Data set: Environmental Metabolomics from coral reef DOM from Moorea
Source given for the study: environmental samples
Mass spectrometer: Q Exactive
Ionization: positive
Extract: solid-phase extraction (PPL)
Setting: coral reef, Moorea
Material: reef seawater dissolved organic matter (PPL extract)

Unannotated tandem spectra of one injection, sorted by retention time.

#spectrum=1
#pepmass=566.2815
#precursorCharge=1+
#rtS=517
Mass | INTENSITY
----- | -----
155.0705 | 999
83.0494 | 633
87.0442 | 382
169.0863 | 320
173.0812 | 299
101.0599 | 180
259.1176 | 180
273.1336 | 107
191.0916 | 102
255.1237 | 95
187.0967 | 93
105.0547 | 82
241.1059 | 65
277.1282 | 64
359.1699 | 64
447.3453 | 49
345.1558 | 45
291.1435 | 35

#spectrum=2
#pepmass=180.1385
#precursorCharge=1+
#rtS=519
Mass | INTENSITY
----- | -----
180.1385 | 999
124.0759 | 198
137.0837 | 151
97.9915 | 22
138.0916 | 20
116.0019 | 14
110.0604 | 10
136.0760 | 10
138.1276 | 6

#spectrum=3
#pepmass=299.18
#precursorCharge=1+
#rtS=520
Mass | INTENSITY
----- | -----
189.1277 | 999
281.1906 | 790
217.1230 | 753
197.1329 | 723
157.1015 | 716
119.0858 | 625
183.1170 | 614
171.1170 | 605
109.1013 | 586
133.1014 | 571
105.0701 | 561
107.0856 | 554
145.1014 | 553
81.0702 | 538
93.0700 | 516
95.0856 | 477
169.1012 | 471
143.0857 | 469

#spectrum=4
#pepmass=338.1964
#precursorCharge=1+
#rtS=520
Mass | INTENSITY
----- | -----
271.1330 | 999
225.1277 | 979
243.1382 | 872
321.1700 | 761
197.1327 | 742
253.1225 | 550
183.1171 | 538
157.1014 | 506
303.1593 | 430
215.1434 | 362
143.0857 | 333
289.1438 | 326
107.0856 | 323
199.1483 | 310
119.0857 | 295
185.1326 | 295
171.1170 | 287
227.1432 | 279

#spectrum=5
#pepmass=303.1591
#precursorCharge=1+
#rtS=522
Mass | INTENSITY
----- | -----
303.1575 | 999
187.1485 | 670
107.0857 | 566
225.1281 | 563
145.1013 | 521
197.1328 | 518
157.1015 | 480
159.1172 | 480
242.2389 | 463
183.1171 | 434
109.1015 | 417
119.0858 | 409
95.0857 | 403
285.1482 | 401
243.1385 | 393
171.1171 | 370
93.0700 | 366
133.1013 | 363

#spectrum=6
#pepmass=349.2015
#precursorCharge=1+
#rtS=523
Mass | INTENSITY
----- | -----
349.2004 | 999
331.1906 | 615
145.1015 | 507
95.0856 | 430
159.1170 | 418
157.1014 | 397
107.0856 | 390
133.1013 | 389
105.0701 | 379
119.0857 | 376
81.0702 | 363
285.1854 | 356
109.1013 | 344
171.1172 | 343
93.0700 | 329
183.1170 | 328
121.1014 | 317
197.1328 | 308

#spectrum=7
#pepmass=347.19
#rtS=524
Mass | INTENSITY
----- | -----
329.1747 | 999
95.0857 | 995
107.0857 | 885
109.1015 | 838
145.1017 | 811
105.0701 | 782
81.0701 | 777
121.1013 | 714
157.1015 | 690
185.1326 | 658
93.0701 | 630
183.1167 | 623
119.0857 | 602
269.1538 | 590
133.1014 | 589
283.1701 | 588
301.1799 | 587
329.2119 | 577

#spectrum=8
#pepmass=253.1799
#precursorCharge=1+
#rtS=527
Mass | INTENSITY
----- | -----
85.0650 | 999
113.0598 | 540
93.0700 | 413
203.1433 | 405
221.1538 | 387
177.1275 | 352
119.0857 | 324
185.1328 | 318
121.1013 | 286
145.1013 | 282
105.0700 | 279
107.0856 | 261
159.1171 | 256
133.1013 | 256
127.0755 | 235
95.0492 | 226
175.1484 | 212
161.1327 | 201

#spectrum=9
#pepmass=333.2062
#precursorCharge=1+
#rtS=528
Mass | INTENSITY
----- | -----
333.2050 | 999
315.1955 | 779
95.0856 | 580
145.1013 | 514
105.0700 | 492
159.1171 | 441
175.1120 | 437
107.0857 | 429
93.0700 | 428
157.1013 | 423
161.0964 | 420
119.0856 | 412
133.1014 | 411
81.0701 | 376
131.0856 | 372
171.1170 | 347
297.1849 | 337
269.1902 | 327

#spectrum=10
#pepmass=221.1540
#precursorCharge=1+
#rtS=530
Mass | INTENSITY
----- | -----
93.0700 | 999
95.0492 | 415
221.1537 | 334
203.1433 | 315
185.1327 | 269
85.0650 | 242
161.1327 | 184
95.0856 | 167
105.0700 | 159
107.0856 | 149
159.1170 | 146
143.0857 | 134
119.0857 | 127
133.1012 | 99
175.1483 | 95
145.1013 | 92
161.0963 | 91
91.0543 | 89

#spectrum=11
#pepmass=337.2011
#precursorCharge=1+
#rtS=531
Mass | INTENSITY
----- | -----
337.2011 | 999
227.1436 | 377
185.1328 | 338
199.1483 | 295
157.1015 | 280
255.1385 | 272
319.1913 | 256
131.0858 | 243
145.1014 | 230
119.0858 | 227
105.0701 | 223
107.0858 | 223
109.1014 | 200
209.1332 | 199
121.1014 | 197
81.0702 | 194
143.0860 | 191
287.1645 | 190

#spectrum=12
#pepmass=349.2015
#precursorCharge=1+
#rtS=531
Mass | INTENSITY
----- | -----
349.2009 | 999
257.1541 | 898
331.1905 | 753
219.1019 | 573
285.1852 | 567
313.1803 | 479
211.1484 | 451
107.0858 | 418
95.0857 | 408
119.0858 | 387
203.1071 | 386
229.1230 | 383
275.1644 | 379
109.1015 | 378
211.1124 | 374
197.1329 | 364
183.1171 | 360
193.0862 | 359

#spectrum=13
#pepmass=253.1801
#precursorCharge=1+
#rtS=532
Mass | INTENSITY
----- | -----
127.0756 | 999
95.0493 | 839
121.1014 | 120
193.1227 | 85
221.1539 | 82
203.1436 | 80
119.0858 | 77
185.1329 | 71
107.0857 | 66
85.0651 | 65
95.0857 | 64
145.1014 | 62
81.0702 | 58
105.0701 | 55
161.1329 | 52
109.0650 | 51
133.1014 | 51
159.1172 | 47

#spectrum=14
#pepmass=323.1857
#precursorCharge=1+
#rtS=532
Mass | INTENSITY
----- | -----
227.1435 | 999
255.1386 | 778
273.1488 | 739
145.1015 | 635
185.1328 | 605
209.1328 | 587
157.1015 | 547
105.0700 | 531
163.1120 | 477
169.1015 | 477
199.1484 | 459
119.0857 | 437
115.0756 | 395
245.1538 | 386
143.0859 | 380
211.1487 | 355
107.0858 | 310
121.0650 | 307

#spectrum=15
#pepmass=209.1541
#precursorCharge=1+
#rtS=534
Mass | INTENSITY
----- | -----
107.0857 | 999
133.1014 | 830
95.0857 | 761
173.1328 | 531
209.1541 | 379
81.0702 | 372
151.1120 | 372
105.0700 | 353
191.1433 | 314
131.0857 | 261
97.0650 | 250
121.1013 | 214
93.0700 | 213
149.1329 | 203
85.0650 | 202
135.0806 | 161
163.1485 | 157
149.0963 | 143

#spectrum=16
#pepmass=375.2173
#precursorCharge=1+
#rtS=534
Mass | INTENSITY
----- | -----
375.2161 | 999
245.0791 | 365
357.2065 | 330
157.1016 | 278
145.1016 | 273
297.1854 | 250
169.1009 | 239
119.0857 | 224
81.0702 | 215
105.0702 | 215
159.1172 | 213
107.0857 | 210
183.1174 | 208
93.0700 | 200
121.1015 | 199
209.1324 | 196
95.0857 | 195
109.1013 | 190

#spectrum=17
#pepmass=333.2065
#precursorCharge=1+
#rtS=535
Mass | INTENSITY
----- | -----
333.2057 | 999
315.1959 | 685
107.0857 | 480
301.1424 | 467
109.1015 | 453
119.0857 | 420
297.1856 | 417
105.0701 | 382
81.0702 | 374
145.1014 | 371
157.1014 | 371
135.0807 | 351
171.1172 | 349
159.1174 | 346
93.0701 | 331
109.0649 | 323
133.1014 | 313
95.0856 | 308

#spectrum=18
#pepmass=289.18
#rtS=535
Mass | INTENSITY
----- | -----
289.1797 | 999
229.1592 | 892
197.1328 | 783
271.1696 | 533
211.1486 | 417
115.0756 | 389
169.1017 | 309
215.1439 | 291
145.1015 | 264
257.1542 | 245
239.1433 | 236
183.1171 | 226
143.0859 | 223
159.1173 | 213
213.1279 | 209
119.0858 | 205
105.0701 | 204
131.0858 | 202

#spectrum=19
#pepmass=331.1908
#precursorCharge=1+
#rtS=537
Mass | INTENSITY
----- | -----
331.1900 | 999
313.1801 | 299
109.1014 | 275
111.1171 | 210
159.0808 | 196
183.1173 | 166
145.1013 | 144
185.0966 | 142
229.1230 | 139
169.1014 | 135
131.0858 | 133
107.0856 | 133
157.1019 | 133
143.0858 | 129
197.1329 | 126
105.0701 | 125
285.1870 | 121
81.0702 | 120

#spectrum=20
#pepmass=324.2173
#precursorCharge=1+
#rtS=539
Mass | INTENSITY
----- | -----
197.1328 | 999
213.1277 | 266
229.1592 | 248
289.1799 | 223
211.1485 | 217
195.1171 | 188
239.1434 | 183
115.0755 | 147
233.1539 | 131
215.1434 | 122
169.1015 | 117
257.1539 | 103
221.1331 | 95
187.1483 | 86
271.1696 | 70
285.0098 | 66
187.1122 | 65
131.0858 | 64

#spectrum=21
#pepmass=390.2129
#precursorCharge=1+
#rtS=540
Mass | INTENSITY
----- | -----
187.0968 | 999
373.1866 | 933
111.0443 | 524
129.0548 | 198
169.0863 | 174
101.0599 | 161
227.1282 | 121
245.1386 | 89
83.0494 | 81
147.0654 | 44
95.0857 | 24
141.0911 | 23
85.0287 | 22

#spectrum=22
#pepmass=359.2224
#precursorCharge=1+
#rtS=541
Mass | INTENSITY
----- | -----
299.2006 | 999
281.1901 | 540
359.2218 | 512
109.1014 | 317
197.1328 | 305
143.0858 | 282
231.1383 | 276
243.1385 | 273
225.1279 | 267
145.1014 | 249
157.1016 | 237
169.1015 | 232
131.0857 | 232
105.0701 | 221
253.1957 | 220
171.1171 | 214
183.1171 | 212
119.0857 | 211

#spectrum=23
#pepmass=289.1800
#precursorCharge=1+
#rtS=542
Mass | INTENSITY
----- | -----
197.1328 | 999
289.1796 | 917
211.1486 | 607
271.1697 | 373
169.1015 | 359
239.1436 | 304
161.0963 | 281
257.1537 | 230
157.1014 | 230
145.1014 | 228
133.1014 | 214
229.1594 | 208
195.1171 | 206
143.0858 | 197
105.0701 | 176
155.0858 | 174
119.0858 | 171
183.1169 | 165

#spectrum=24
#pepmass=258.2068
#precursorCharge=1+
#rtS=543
Mass | INTENSITY
----- | -----
226.1801 | 999
180.1746 | 328
163.1481 | 298
81.0700 | 142
181.1585 | 133
95.0855 | 125
107.0854 | 123
173.1324 | 113
83.0856 | 105
121.1011 | 101
208.1695 | 100
97.1011 | 88
93.0698 | 59
198.1851 | 54
97.0647 | 45
111.0803 | 43
109.1011 | 36
131.0854 | 36

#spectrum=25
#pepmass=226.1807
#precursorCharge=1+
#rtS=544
Mass | INTENSITY
----- | -----
226.1805 | 999
180.1749 | 831
163.1483 | 383
81.0701 | 302
83.0857 | 275
95.0856 | 266
107.0856 | 220
121.1013 | 196
97.1013 | 185
181.1588 | 135
93.0700 | 132
173.1327 | 110
208.1698 | 107
198.1854 | 104
124.1122 | 95
111.0805 | 86
97.0649 | 75
79.0545 | 70

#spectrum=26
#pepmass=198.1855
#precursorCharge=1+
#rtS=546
Mass | INTENSITY
----- | -----
198.1857 | 999
163.1485 | 876
83.0858 | 671
97.1014 | 502
181.1590 | 494
107.0858 | 295
81.0702 | 288
114.0915 | 232
111.0807 | 223
100.0758 | 222
121.1016 | 212
97.0650 | 207
95.0858 | 199
93.0701 | 170
125.0963 | 156
86.0602 | 110
109.1014 | 108
128.1074 | 107

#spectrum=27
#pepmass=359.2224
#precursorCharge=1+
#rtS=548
Mass | INTENSITY
----- | -----
109.1014 | 999
81.0702 | 530
157.1016 | 418
105.0701 | 360
359.2209 | 358
143.0858 | 353
145.1014 | 352
95.0857 | 347
197.1329 | 324
299.2003 | 320
159.1172 | 308
119.0858 | 306
171.1172 | 303
107.0858 | 287
131.0858 | 280
317.2117 | 279
93.0701 | 263
243.1386 | 246

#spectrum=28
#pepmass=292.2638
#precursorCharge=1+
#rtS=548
Mass | INTENSITY
----- | -----
247.2060 | 999
292.2639 | 624
177.1278 | 624
163.1121 | 154
191.1434 | 75
149.0965 | 71
135.0807 | 51
121.0651 | 39
95.0857 | 35
81.0701 | 33
87.0556 | 31
109.1014 | 30
205.1595 | 26
274.1877 | 22
121.1013 | 21
123.1171 | 21

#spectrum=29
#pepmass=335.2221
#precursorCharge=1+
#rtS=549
Mass | INTENSITY
----- | -----
317.2114 | 999
299.2007 | 961
145.1015 | 916
185.1328 | 820
107.0857 | 800
133.1014 | 778
95.0857 | 691
119.0858 | 659
93.0701 | 630
109.1015 | 624
159.1172 | 604
157.1016 | 593
257.1539 | 581
81.0702 | 578
131.0857 | 577
105.0701 | 563
335.2213 | 556
121.1014 | 524

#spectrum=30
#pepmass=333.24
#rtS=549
Mass | INTENSITY
----- | -----
109.1014 | 999
105.0701 | 945
145.1015 | 928
119.0858 | 873
107.0858 | 793
95.0857 | 723
157.1016 | 697
315.1959 | 675
93.0701 | 650
91.0544 | 608
333.2417 | 608
223.1128 | 599
131.0858 | 560
159.1172 | 543
247.1697 | 536
121.1014 | 527
297.1852 | 522
133.1014 | 519

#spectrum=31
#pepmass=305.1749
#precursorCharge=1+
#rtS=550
Mass | INTENSITY
----- | -----
227.1436 | 999
209.1329 | 602
255.1384 | 586
143.0858 | 544
305.1738 | 385
195.1173 | 373
287.1642 | 351
185.1328 | 330
131.0858 | 320
199.1485 | 286
147.0807 | 285
157.1015 | 284
273.1489 | 270
213.1278 | 263
245.1539 | 262
119.0858 | 239
105.0701 | 232
145.1014 | 224

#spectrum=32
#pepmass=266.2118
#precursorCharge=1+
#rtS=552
Mass | INTENSITY
----- | -----
128.1073 | 999
224.2015 | 875
95.0858 | 860
81.0702 | 810
266.2138 | 528
109.1015 | 444
93.0702 | 340
107.0858 | 298
110.0968 | 258
121.1015 | 205
79.0546 | 199
133.1015 | 191
123.1170 | 155
91.0544 | 143
119.0858 | 140
189.1641 | 136
83.0858 | 135
147.1172 | 126

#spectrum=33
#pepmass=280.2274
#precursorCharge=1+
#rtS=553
Mass | INTENSITY
----- | -----
238.2171 | 999
121.1014 | 530
95.0857 | 340
81.0702 | 286
109.1014 | 225
107.0858 | 183
93.0702 | 144
203.1800 | 124
79.0546 | 123
221.1905 | 117
83.0859 | 116
135.1171 | 110
133.1014 | 94
97.1014 | 94
147.1173 | 91
123.1170 | 84
126.1280 | 80
123.0805 | 79

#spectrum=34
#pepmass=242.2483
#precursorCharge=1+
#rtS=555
Mass | INTENSITY
----- | -----
242.2482 | 999
227.2248 | 384
86.0602 | 157
87.0681 | 117
102.0915 | 21
198.2218 | 13

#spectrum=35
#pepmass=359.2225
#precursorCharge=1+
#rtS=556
Mass | INTENSITY
----- | -----
109.1014 | 999
197.1328 | 506
145.1014 | 443
131.0857 | 409
143.0858 | 401
169.1015 | 374
157.1015 | 362
105.0701 | 352
171.1171 | 342
159.1172 | 341
183.1172 | 333
185.1328 | 331
155.0858 | 330
119.0857 | 319
81.0702 | 309
253.1954 | 297
107.0857 | 296
93.0700 | 283

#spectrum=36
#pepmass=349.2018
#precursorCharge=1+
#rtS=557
Mass | INTENSITY
----- | -----
211.1487 | 999
197.1329 | 897
257.1540 | 821
349.2005 | 699
169.1015 | 667
239.1435 | 649
81.0702 | 647
157.1016 | 598
271.1694 | 581
105.0701 | 561
145.1015 | 552
133.1015 | 551
119.0858 | 542
107.0857 | 520
115.0755 | 509
131.0494 | 480
143.0858 | 469
149.0965 | 454

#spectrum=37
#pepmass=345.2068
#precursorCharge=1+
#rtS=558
Mass | INTENSITY
----- | -----
345.2063 | 999
209.1330 | 677
177.0915 | 634
143.0859 | 588
227.1435 | 555
157.1015 | 479
105.0700 | 396
183.1172 | 379
145.1015 | 376
285.1854 | 376
169.1013 | 374
131.0856 | 368
313.1800 | 356
107.0856 | 341
133.1015 | 341
81.0702 | 340
119.0858 | 336
255.1381 | 328

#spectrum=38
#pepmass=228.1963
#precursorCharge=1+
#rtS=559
Mass | INTENSITY
----- | -----
95.0856 | 999
109.1012 | 646
175.1483 | 603
81.0701 | 418
83.0857 | 354
97.1012 | 275
193.1588 | 238
133.1012 | 220
119.0856 | 179
93.0700 | 126
147.1169 | 119
151.1482 | 103
111.0805 | 99
228.1960 | 86
97.0648 | 86
137.0962 | 82
123.1168 | 80
107.0856 | 78

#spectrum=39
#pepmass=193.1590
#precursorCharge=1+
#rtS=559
Mass | INTENSITY
----- | -----
193.1589 | 999
175.1485 | 957
95.0857 | 474
133.1014 | 356
119.0858 | 346
81.0702 | 308
109.1014 | 258
93.0701 | 245
107.0857 | 204
149.1328 | 200
147.1171 | 192
105.0701 | 168
91.0544 | 143
135.1170 | 132
121.1014 | 113
79.0545 | 99
111.0806 | 73
97.0650 | 73

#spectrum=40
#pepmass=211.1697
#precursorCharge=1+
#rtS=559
Mass | INTENSITY
----- | -----
95.0857 | 999
175.1485 | 620
109.1014 | 578
81.0702 | 520
83.0858 | 357
133.1014 | 336
119.0857 | 320
97.1013 | 252
193.1590 | 236
93.0701 | 217
147.1170 | 152
97.0650 | 147
91.0544 | 145
105.0701 | 145
211.1697 | 142
107.0857 | 139
151.1484 | 136
149.1328 | 126

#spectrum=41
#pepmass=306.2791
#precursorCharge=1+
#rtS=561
Mass | INTENSITY
----- | -----
306.2786 | 999
85.1014 | 220
180.1386 | 144
135.0806 | 44
261.2215 | 42
127.1484 | 23
243.2152 | 19
145.1226 | 16
191.1433 | 16
256.1421 | 9
177.1281 | 8
228.1469 | 7
95.0857 | 6
230.1262 | 6
109.1011 | 6
265.1629 | 5
107.0857 | 5

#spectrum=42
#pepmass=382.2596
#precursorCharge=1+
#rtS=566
Mass | INTENSITY
----- | -----
220.2066 | 999
262.2170 | 940
124.1123 | 402
95.0857 | 324
81.0702 | 299
107.0858 | 294
79.0546 | 288
121.1014 | 227
93.0701 | 197
133.1014 | 176
109.1014 | 171
280.2277 | 132
119.0858 | 129
91.0544 | 118
147.1172 | 117
105.0701 | 114
135.1171 | 86
161.1329 | 79

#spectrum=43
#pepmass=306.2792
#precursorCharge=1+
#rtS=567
Mass | INTENSITY
----- | -----
306.2798 | 999
261.2216 | 199
85.1014 | 162
180.1385 | 95
135.0807 | 83
163.1120 | 58
183.1749 | 37
177.1280 | 36
265.1625 | 34
95.0857 | 32
229.1591 | 31
109.1014 | 29
81.0703 | 25
149.0964 | 24
107.0858 | 20
127.1484 | 18
289.1787 | 17

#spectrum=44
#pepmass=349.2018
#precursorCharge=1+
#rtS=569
Mass | INTENSITY
----- | -----
349.2008 | 999
157.1015 | 908
171.1172 | 787
257.1541 | 698
213.1642 | 679
211.1487 | 671
143.0858 | 632
107.0857 | 620
145.1014 | 579
131.0857 | 538
119.0856 | 536
105.0701 | 514
81.0702 | 441
93.0701 | 439
133.1014 | 437
185.1328 | 433
159.1171 | 430
95.0857 | 429

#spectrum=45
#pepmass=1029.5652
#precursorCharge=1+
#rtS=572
Mass | INTENSITY
----- | -----
1029.5653 | 999
312.1573 | 112
612.3384 | 101
638.3904 | 98
412.2211 | 58
386.1710 | 41
740.3951 | 40
750.3810 | 32
134.0965 | 30
509.2377 | 30
355.1987 | 28
695.4134 | 26
329.1487 | 24
440.1829 | 17
458.2294 | 16
471.2624 | 16
499.2564 | 15
552.3171 | 14

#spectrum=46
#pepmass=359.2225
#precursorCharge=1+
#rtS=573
Mass | INTENSITY
----- | -----
243.1383 | 999
105.0701 | 963
109.1014 | 857
145.1014 | 856
299.2004 | 829
197.1328 | 780
157.1015 | 658
119.0857 | 624
81.0702 | 599
131.0858 | 566
143.0858 | 547
95.0857 | 518
91.0543 | 503
133.1014 | 481
93.0701 | 465
281.1900 | 438
107.0857 | 437
225.1281 | 419

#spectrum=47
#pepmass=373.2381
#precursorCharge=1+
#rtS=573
Mass | INTENSITY
----- | -----
281.1902 | 999
99.0806 | 934
197.1328 | 860
183.1172 | 590
253.1954 | 566
169.1015 | 547
155.0858 | 470
263.1797 | 459
225.1278 | 438
225.1642 | 433
211.1485 | 430
157.1015 | 423
175.1120 | 372
159.1172 | 369
221.1331 | 359
143.0858 | 336
131.0857 | 330
145.1014 | 329

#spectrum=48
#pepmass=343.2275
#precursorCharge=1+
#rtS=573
Mass | INTENSITY
----- | -----
283.2057 | 999
157.1016 | 651
209.1330 | 648
143.0859 | 611
265.1955 | 599
227.1437 | 546
343.2269 | 534
145.1015 | 479
197.1329 | 460
199.1487 | 456
171.1172 | 421
121.0650 | 408
105.0701 | 399
159.1172 | 385
131.0858 | 381
95.0857 | 371
81.0702 | 367
195.1173 | 356

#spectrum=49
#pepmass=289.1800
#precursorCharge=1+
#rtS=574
Mass | INTENSITY
----- | -----
257.1537 | 999
197.1326 | 784
229.1590 | 692
211.1484 | 642
145.1013 | 641
289.1808 | 414
131.0856 | 379
215.1433 | 359
159.1170 | 338
169.1013 | 336
187.1120 | 323
105.0700 | 290
133.1013 | 274
271.1693 | 271
239.1433 | 258
119.0856 | 234
161.0963 | 221
157.1014 | 203

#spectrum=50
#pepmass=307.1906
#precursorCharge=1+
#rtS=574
Mass | INTENSITY
----- | -----
197.1328 | 999
127.0756 | 976
211.1485 | 772
229.1592 | 697
257.1540 | 692
155.0706 | 601
85.0650 | 501
133.1014 | 496
107.0857 | 483
169.1015 | 444
95.0493 | 439
131.0857 | 405
145.1014 | 366
119.0857 | 331
97.0650 | 311
105.0701 | 300
135.1170 | 293
239.1435 | 283

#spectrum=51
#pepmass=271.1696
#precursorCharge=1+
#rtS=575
Mass | INTENSITY
----- | -----
197.1328 | 999
271.1697 | 504
211.1486 | 479
169.1014 | 252
239.1437 | 202
157.1015 | 156
195.1172 | 130
155.0858 | 116
143.0858 | 115
183.1172 | 108
105.0701 | 96
182.1093 | 80
119.0857 | 78
221.1329 | 71
183.1015 | 69
85.0650 | 66
81.0701 | 58
197.0966 | 49

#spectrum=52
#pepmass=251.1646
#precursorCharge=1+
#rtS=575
Mass | INTENSITY
----- | -----
219.1386 | 999
173.1329 | 486
191.1434 | 137
145.1014 | 119
131.0858 | 103
105.0338 | 84
163.0757 | 71
177.0737 | 62
251.1653 | 55
159.1172 | 44
163.0580 | 43
149.0238 | 41
191.0891 | 40
119.0857 | 37
133.1014 | 33
107.0858 | 32
147.1172 | 31
105.0701 | 29

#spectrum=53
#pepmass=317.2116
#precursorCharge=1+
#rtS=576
Mass | INTENSITY
----- | -----
207.1018 | 999
317.2110 | 196
111.1169 | 155
299.2003 | 150
243.1382 | 145
133.1013 | 135
151.0392 | 131
145.1013 | 126
119.0857 | 121
105.0700 | 114
139.0391 | 101
161.0963 | 100
189.0912 | 97
143.0857 | 84
177.0912 | 75
157.1014 | 72
107.0856 | 67
93.0700 | 65

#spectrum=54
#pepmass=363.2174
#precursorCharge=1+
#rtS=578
Mass | INTENSITY
----- | -----
313.1799 | 999
285.1852 | 300
105.0701 | 244
295.1694 | 230
331.1907 | 230
145.1013 | 222
267.1746 | 201
177.0914 | 177
119.0858 | 172
133.1014 | 163
95.0857 | 158
131.0857 | 139
157.1015 | 135
363.2154 | 132
107.0857 | 127
217.1231 | 126
345.2067 | 121
171.1171 | 121

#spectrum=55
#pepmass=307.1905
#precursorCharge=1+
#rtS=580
Mass | INTENSITY
----- | -----
159.1172 | 999
211.1486 | 778
197.1329 | 670
187.1485 | 645
215.1436 | 574
157.1017 | 551
107.0857 | 521
145.1015 | 395
103.0392 | 387
121.1014 | 386
229.1592 | 368
125.0600 | 352
167.0708 | 339
289.1803 | 323
119.0858 | 320
95.0857 | 308
169.1014 | 287
131.0858 | 276

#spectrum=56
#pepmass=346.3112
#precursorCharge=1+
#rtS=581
Mass | INTENSITY
----- | -----
346.3111 | 999
233.1906 | 236
114.1280 | 190
100.1123 | 100
135.0806 | 50
146.1178 | 47
328.2993 | 41
234.1858 | 28
114.0917 | 26
87.0443 | 25
284.2946 | 21
247.2068 | 19
81.0702 | 18
95.0855 | 18
119.0859 | 16
109.1016 | 15
163.1121 | 14
83.0859 | 14

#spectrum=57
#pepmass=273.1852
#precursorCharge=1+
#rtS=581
Mass | INTENSITY
----- | -----
145.1015 | 999
273.1852 | 830
199.1485 | 687
241.1592 | 456
157.1016 | 365
223.1487 | 272
159.1172 | 238
115.0756 | 227
213.1643 | 226
171.1172 | 187
197.1329 | 178
143.0858 | 152
81.0702 | 148
119.0858 | 130
131.0858 | 125
105.0701 | 108
199.1121 | 107
133.1014 | 92

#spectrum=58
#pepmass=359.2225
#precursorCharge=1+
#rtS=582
Mass | INTENSITY
----- | -----
109.1014 | 999
197.1328 | 584
145.1014 | 514
281.1901 | 494
157.1015 | 458
105.0701 | 437
131.0857 | 435
143.0858 | 428
169.1015 | 407
159.1171 | 400
119.0857 | 390
171.1171 | 385
183.1172 | 383
253.1954 | 376
155.0857 | 353
185.1328 | 350
81.0702 | 346
299.2003 | 330

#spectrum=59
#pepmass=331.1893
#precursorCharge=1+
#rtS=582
Mass | INTENSITY
----- | -----
331.1888 | 999
313.1794 | 280
107.0856 | 215
197.1328 | 209
145.1016 | 202
109.1015 | 198
157.1014 | 195
81.0702 | 192
143.0857 | 188
95.0857 | 187
183.1172 | 181
119.0858 | 174
105.0701 | 173
171.1171 | 168
131.0857 | 167
285.1850 | 164
185.1330 | 162
159.1172 | 146

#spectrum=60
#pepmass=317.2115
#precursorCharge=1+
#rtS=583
Mass | INTENSITY
----- | -----
207.1019 | 999
145.1014 | 532
299.2004 | 379
317.2126 | 342
95.0856 | 340
133.1013 | 219
159.1171 | 218
119.0857 | 210
101.0599 | 209
105.0700 | 178
111.1170 | 172
107.0855 | 164
243.1382 | 160
109.1013 | 150
81.0701 | 147
93.0700 | 142
157.1014 | 139
161.0963 | 135

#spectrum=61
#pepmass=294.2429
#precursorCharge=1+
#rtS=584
Mass | INTENSITY
----- | -----
90.0552 | 999
81.0702 | 480
222.2222 | 430
95.0857 | 417
109.1014 | 308
124.1123 | 296
126.1279 | 268
79.0545 | 156
107.0858 | 155
93.0701 | 125
123.1170 | 117
83.0858 | 105
121.1014 | 94
97.1013 | 68
135.1169 | 65
137.1327 | 51
125.0963 | 46
149.1325 | 44

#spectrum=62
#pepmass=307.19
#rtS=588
Mass | INTENSITY
----- | -----
229.1591 | 999
211.1485 | 710
201.1640 | 685
275.1646 | 630
145.1014 | 600
257.1539 | 579
105.0701 | 499
81.0701 | 496
119.0857 | 494
307.1902 | 475
159.1171 | 464
107.0857 | 452
217.1591 | 431
133.1013 | 430
95.0857 | 409
93.0700 | 383
131.0857 | 381
157.1014 | 378

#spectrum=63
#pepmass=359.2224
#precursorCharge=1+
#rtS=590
Mass | INTENSITY
----- | -----
109.1014 | 999
281.1902 | 659
299.2005 | 659
197.1328 | 642
145.1015 | 583
131.0858 | 535
143.0858 | 511
157.1016 | 504
105.0701 | 496
119.0857 | 495
169.1016 | 479
171.1172 | 470
183.1172 | 463
159.1172 | 457
95.0857 | 410
81.0702 | 409
253.1953 | 400
107.0857 | 381

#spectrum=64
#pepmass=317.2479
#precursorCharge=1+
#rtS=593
Mass | INTENSITY
----- | -----
285.2212 | 999
81.0701 | 882
159.1171 | 844
145.1013 | 833
185.1327 | 828
227.1798 | 769
105.0700 | 703
109.1013 | 683
203.1435 | 623
147.1170 | 584
119.0857 | 573
157.1015 | 560
143.0858 | 557
133.1013 | 555
95.0857 | 542
171.1171 | 539
107.0856 | 465
161.1328 | 459

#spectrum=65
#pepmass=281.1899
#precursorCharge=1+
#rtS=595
Mass | INTENSITY
----- | -----
281.1911 | 999
253.1954 | 159
197.1327 | 153
169.1014 | 108
263.1801 | 106
225.1280 | 97
155.0858 | 92
105.0700 | 91
171.1171 | 91
183.1171 | 88
157.1014 | 85
211.1483 | 82
221.1335 | 80
143.0858 | 73
109.1014 | 68
81.0702 | 67
145.1014 | 66
207.1175 | 66

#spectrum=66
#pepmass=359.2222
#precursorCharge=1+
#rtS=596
Mass | INTENSITY
----- | -----
109.1013 | 999
281.1899 | 884
197.1327 | 736
157.1014 | 630
143.0857 | 626
299.2002 | 595
145.1013 | 575
105.0700 | 517
119.0856 | 502
81.0701 | 500
159.1171 | 478
131.0857 | 466
253.1954 | 463
169.1014 | 454
171.1170 | 441
183.1171 | 440
93.0700 | 436
171.0807 | 416

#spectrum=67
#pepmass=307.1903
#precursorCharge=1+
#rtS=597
Mass | INTENSITY
----- | -----
229.1593 | 999
275.1642 | 848
257.1538 | 701
211.1487 | 619
119.0857 | 599
145.1013 | 566
307.1895 | 565
95.0856 | 550
81.0701 | 527
159.1170 | 487
201.1640 | 482
109.1014 | 474
289.1797 | 458
105.0700 | 442
107.0856 | 429
93.0700 | 427
131.0856 | 397
133.1014 | 379

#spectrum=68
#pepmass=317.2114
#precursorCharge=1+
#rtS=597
Mass | INTENSITY
----- | -----
207.1018 | 999
317.2110 | 356
299.2002 | 237
133.1012 | 176
145.1013 | 171
105.0700 | 163
243.1380 | 157
119.0856 | 154
111.1169 | 153
109.1013 | 134
177.0912 | 120
151.0392 | 119
143.0857 | 117
131.0856 | 113
157.1013 | 113
161.0962 | 108
81.0701 | 106
189.0911 | 105

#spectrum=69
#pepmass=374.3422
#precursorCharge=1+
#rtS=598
Mass | INTENSITY
----- | -----
374.3418 | 999
85.1013 | 124
114.1278 | 114
135.0805 | 27
166.1228 | 23
126.1278 | 20
292.2632 | 18
261.2214 | 17
248.2010 | 16
127.1481 | 12
191.1429 | 9
83.0857 | 8

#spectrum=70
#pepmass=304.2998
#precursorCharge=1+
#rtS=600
Mass | INTENSITY
----- | -----
304.2997 | 999
91.0543 | 410
212.2375 | 237

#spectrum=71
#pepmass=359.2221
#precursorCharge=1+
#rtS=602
Mass | INTENSITY
----- | -----
109.1013 | 999
243.1382 | 469
299.2004 | 458
81.0701 | 436
157.1014 | 414
105.0700 | 407
145.1013 | 402
197.1327 | 351
171.1170 | 332
143.0857 | 329
95.0856 | 302
159.1171 | 298
119.0857 | 294
317.2114 | 294
131.0857 | 291
93.0700 | 290
201.0912 | 287
107.0856 | 285

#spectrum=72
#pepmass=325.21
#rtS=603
Mass | INTENSITY
----- | -----
131.1068 | 999
213.0890 | 658
82.9895 | 101
123.0207 | 84
81.0701 | 45
95.0857 | 39
99.0807 | 39
181.0624 | 30
93.0700 | 27
119.0858 | 27
107.0857 | 25
121.1013 | 25
276.1680 | 23

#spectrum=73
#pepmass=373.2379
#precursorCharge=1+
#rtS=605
Mass | INTENSITY
----- | -----
197.1327 | 999
157.1014 | 969
169.1014 | 824
81.0701 | 758
183.1171 | 739
105.0700 | 695
253.1953 | 646
159.1171 | 615
155.0857 | 593
131.0857 | 583
171.1170 | 582
145.1013 | 568
143.0858 | 550
119.0857 | 443
185.1327 | 428
95.0856 | 412
173.1327 | 368
109.1013 | 340

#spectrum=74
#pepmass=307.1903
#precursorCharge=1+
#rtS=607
Mass | INTENSITY
----- | -----
275.1644 | 999
229.1591 | 191
257.1538 | 138
201.1640 | 102
211.1485 | 95
145.1013 | 78
173.0965 | 69
105.0700 | 57
119.0857 | 55
159.1171 | 54
131.0856 | 47
169.1014 | 47
95.0857 | 43
157.1014 | 43
307.1903 | 37
81.0702 | 37
159.0808 | 36
107.0856 | 36
